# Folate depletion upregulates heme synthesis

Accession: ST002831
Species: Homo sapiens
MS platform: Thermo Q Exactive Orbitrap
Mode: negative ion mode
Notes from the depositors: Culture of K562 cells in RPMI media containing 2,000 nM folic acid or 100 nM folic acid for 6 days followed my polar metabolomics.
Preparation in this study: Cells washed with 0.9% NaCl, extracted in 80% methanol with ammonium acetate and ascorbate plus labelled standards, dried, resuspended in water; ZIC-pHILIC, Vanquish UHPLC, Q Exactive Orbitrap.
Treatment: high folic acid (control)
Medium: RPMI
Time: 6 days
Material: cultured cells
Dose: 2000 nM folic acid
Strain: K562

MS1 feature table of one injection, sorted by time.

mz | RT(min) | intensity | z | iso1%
323.062 | 9.62 | 3.3e5 | - | -
258.025 | 9.62 | 2.9e5 | - | -
193.035 | 9.62 | 2.6e5 | - | -
213.017 | 9.62 | 2.2e5 | - | -
144.030 | 9.62 | 1.8e5 | - | -
158.009 | 9.62 | 1.7e5 | - | -
285.025 | 9.62 | 1.5e5 | - | -
491.077 | 9.62 | 1.3e5 | - | -
490.145 | 9.62 | 1.2e5 | - | -
264.072 | 9.62 | 1.1e5 | - | -
397.130 | 9.62 | 1.1e5 | - | -
235.046 | 9.62 | 1.1e5 | - | -
270.025 | 9.62 | 1.1e5 | - | -
231.014 | 9.62 | 1.1e5 | - | -
100.040 | 9.62 | 1.0e5 | - | -
259.046 | 9.62 | 9.8e4 | - | -
354.047 | 9.62 | 9.0e4 | - | -
285.018 | 9.62 | 8.7e4 | - | -
306.137 | 9.62 | 8.6e4 | - | -
250.093 | 9.62 | 8.5e4 | - | -
474.088 | 9.62 | 8.1e4 | - | -
146.039 | 9.65 | 7.9e5 | - | -
279.036 | 9.65 | 5.7e5 | - | -
262.057 | 9.65 | 2.4e5 | - | -
353.073 | 9.65 | 2.1e5 | - | -
230.030 | 9.65 | 1.9e5 | - | -
278.068 | 9.65 | 1.0e5 | - | -
242.030 | 9.65 | 9.9e4 | - | -
208.046 | 9.65 | 8.5e4 | - | -
489.142 | 9.67 | 6.8e5 | - | -
174.032 | 9.69 | 7.2e5 | - | -
146.054 | 9.69 | 4.6e5 | - | -
173.009 | 9.69 | 4.1e5 | - | -
305.052 | 9.69 | 3.7e5 | - | -
294.051 | 9.69 | 3.3e5 | - | -
145.999 | 9.69 | 2.9e5 | - | -
146.093 | 9.69 | 2.9e5 | - | -
379.052 | 9.69 | 2.3e5 | - | -
174.028 | 9.69 | 2.3e5 | - | -
383.083 | 9.69 | 1.8e5 | - | -
371.073 | 9.69 | 1.8e5 | 1 | 21
347.043 | 9.69 | 1.2e5 | 1 | 7
353.063 | 9.69 | 1.1e5 | - | -
256.046 | 9.69 | 9.1e4 | - | -
476.165 | 9.69 | 8.9e4 | - | -
361.101 | 9.69 | 8.2e4 | - | -
315.068 | 9.69 | 8.2e4 | - | -
287.101 | 9.71 | 1.6e5 | - | -
514.111 | 9.71 | 9.6e4 | 1 | 12
147.043 | 9.72 | 7.4e5 | - | -
112.040 | 9.72 | 7.3e5 | - | -
168.043 | 9.72 | 6.4e5 | - | -
202.003 | 9.72 | 6.2e5 | - | -
175.038 | 9.72 | 5.5e5 | - | -
192.051 | 9.72 | 5.0e5 | - | -
331.046 | 9.72 | 4.4e5 | 1 | 8
695.246 | 9.72 | 3.8e5 | 1 | 25
152.059 | 9.72 | 3.4e5 | - | -
226.048 | 9.72 | 3.0e5 | - | -
335.062 | 9.72 | 2.3e5 | - | -
659.232 | 9.72 | 2.3e5 | 1 | 30
167.035 | 9.72 | 2.2e5 | - | -
248.058 | 9.72 | 1.9e5 | - | -
842.303 | 9.72 | 1.9e5 | - | -
166.054 | 9.72 | 1.7e5 | - | -
231.051 | 9.72 | 1.6e5 | - | -
343.076 | 9.72 | 1.6e5 | - | -
512.177 | 9.72 | 1.5e5 | - | -
186.026 | 9.72 | 1.4e5 | - | -
307.985 | 9.72 | 1.3e5 | - | -
511.124 | 9.72 | 1.2e5 | - | -
201.051 | 9.72 | 1.2e5 | - | -
357.107 | 9.72 | 1.2e5 | - | -
257.091 | 9.72 | 1.1e5 | - | -
241.035 | 9.72 | 1.1e5 | - | -
184.001 | 9.72 | 1.0e5 | - | -
346.041 | 9.72 | 9.6e4 | - | -
200.069 | 9.72 | 9.4e4 | - | -
372.057 | 9.72 | 9.3e4 | - | -
248.973 | 9.72 | 8.1e4 | - | -
427.125 | 9.74 | 2.1e5 | - | -
152.012 | 9.76 | 7.9e5 | - | -
95.962 | 9.76 | 4.7e5 | - | -
123.993 | 9.76 | 2.0e5 | - | -
174.102 | 9.76 | 1.9e5 | - | -
114.056 | 9.76 | 1.6e5 | - | -
548.190 | 9.76 | 1.6e5 | 1 | 12
294.083 | 9.76 | 9.9e4 | - | -
236.030 | 9.76 | 9.9e4 | - | -
98.974 | 9.76 | 9.7e4 | - | -
228.064 | 9.76 | 8.8e4 | - | -
351.094 | 9.78 | 4.2e5 | - | -
300.049 | 9.80 | 2.7e5 | 1 | 16
218.067 | 9.80 | 2.3e5 | - | -
365.125 | 9.80 | 1.3e5 | - | -
300.036 | 9.80 | 1.1e5 | - | -
327.035 | 9.80 | 8.7e4 | - | -
143.108 | 9.83 | 3.7e5 | - | -
343.091 | 9.83 | 1.9e5 | 1 | 23
351.057 | 9.83 | 1.2e5 | - | -
